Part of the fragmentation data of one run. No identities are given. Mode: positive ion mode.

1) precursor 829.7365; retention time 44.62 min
(457.3539, 121);
(549.4290, 41);
(675.7697, 999);
(676.8681, 390);
(755.8472, 50);
(811.8167, 145);
(812.7546, 68)

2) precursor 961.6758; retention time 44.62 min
(291.1626, 68);
(309.1753, 71);
(681.4299, 45);
(807.7068, 999);
(808.8062, 60);
(869.6810, 580);
(870.7315, 42);
(943.7427, 899);
(944.7537, 51)

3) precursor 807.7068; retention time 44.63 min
(197.2361, 49);
(211.1909, 222);
(225.2466, 67);
(338.8514, 73);
(355.3521, 46);
(373.2422, 667);
(435.3384, 116);
(491.5385, 46);
(509.4969, 226);
(527.4572, 524);
(653.4949, 999);
(654.3550, 45);
(733.7047, 849);
(789.6288, 143)

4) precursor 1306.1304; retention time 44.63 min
(803.2941, 292);
(987.6691, 231);
(1070.5256, 282);
(1071.7122, 225);
(1091.7521, 285);
(1100.8296, 354);
(1101.5627, 242);
(1169.9021, 802);
(1170.7198, 200);
(1180.6836, 203);
(1231.5117, 348);
(1288.0149, 228);
(1292.7068, 999);
(1293.9664, 474)

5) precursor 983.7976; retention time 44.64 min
(331.1489, 215);
(675.7127, 62);
(703.5132, 379);
(704.5903, 110);
(755.7966, 128);
(756.7948, 67);
(829.6978, 999);
(830.7950, 440);
(891.7991, 385);
(892.7974, 164);
(965.8017, 357);
(966.7709, 187)

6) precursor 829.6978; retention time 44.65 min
(457.4833, 140);
(549.5865, 54);
(675.7567, 999);
(676.8246, 380);
(811.9052, 147);
(812.8544, 46)

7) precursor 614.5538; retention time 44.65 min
(251.8092, 70);
(273.7316, 89);
(295.7743, 80);
(339.3930, 53);
(376.9989, 77);
(383.2297, 44);
(398.7058, 55);
(472.3018, 59);
(480.8592, 359);
(562.2690, 85);
(584.2092, 75);
(597.2393, 44);
(605.9638, 999);
(606.6548, 402)

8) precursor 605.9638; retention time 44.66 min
(133.1539, 56);
(177.1682, 65);
(221.2232, 100);
(229.7545, 154);
(273.8158, 160);
(317.7507, 97);
(354.7961, 65);
(376.8454, 93);
(383.3175, 86);
(472.4134, 189);
(481.0294, 999);
(561.9687, 83);
(584.0731, 83);
(591.4571, 52)

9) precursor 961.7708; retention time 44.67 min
(291.1713, 66);
(309.1386, 73);
(681.4243, 72);
(682.4164, 44);
(807.7585, 999);
(808.7277, 122);
(869.6190, 612);
(870.7236, 85);
(943.6804, 909);
(944.7644, 150)

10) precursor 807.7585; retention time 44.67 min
(183.1619, 67);
(211.2114, 295);
(355.2367, 171);
(357.3836, 518);
(373.3680, 801);
(435.4012, 195);
(491.5457, 68);
(509.4171, 265);
(527.4186, 792);
(528.4890, 86);
(653.5919, 999);
(654.6265, 147);
(733.6458, 917);
(789.6441, 307)

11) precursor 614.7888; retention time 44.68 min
(221.1531, 45);
(229.7770, 60);
(251.7572, 67);
(273.8701, 71);
(295.9318, 57);
(339.4208, 56);
(377.0258, 75);
(472.6532, 48);
(481.1361, 407);
(482.0703, 58);
(562.3346, 79);
(597.5809, 49);
(605.9947, 999);
(606.6573, 370)

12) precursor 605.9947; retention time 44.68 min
(133.1483, 133);
(177.1388, 129);
(221.2660, 148);
(243.2714, 111);
(251.8130, 245);
(273.7068, 123);
(317.7632, 106);
(376.7815, 121);
(383.3219, 112);
(472.4656, 387);
(480.8258, 999);
(481.5089, 221);
(562.1586, 176);
(584.0150, 141)

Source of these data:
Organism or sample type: Natrarchaeobius chitinivorans
Acquired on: LTQ XL
Setting: hypersaline lake isolate
Material: archaeal biomass lipid extract
Project: Lipidome of archaea From Hypersaline Lakes2
MassIVE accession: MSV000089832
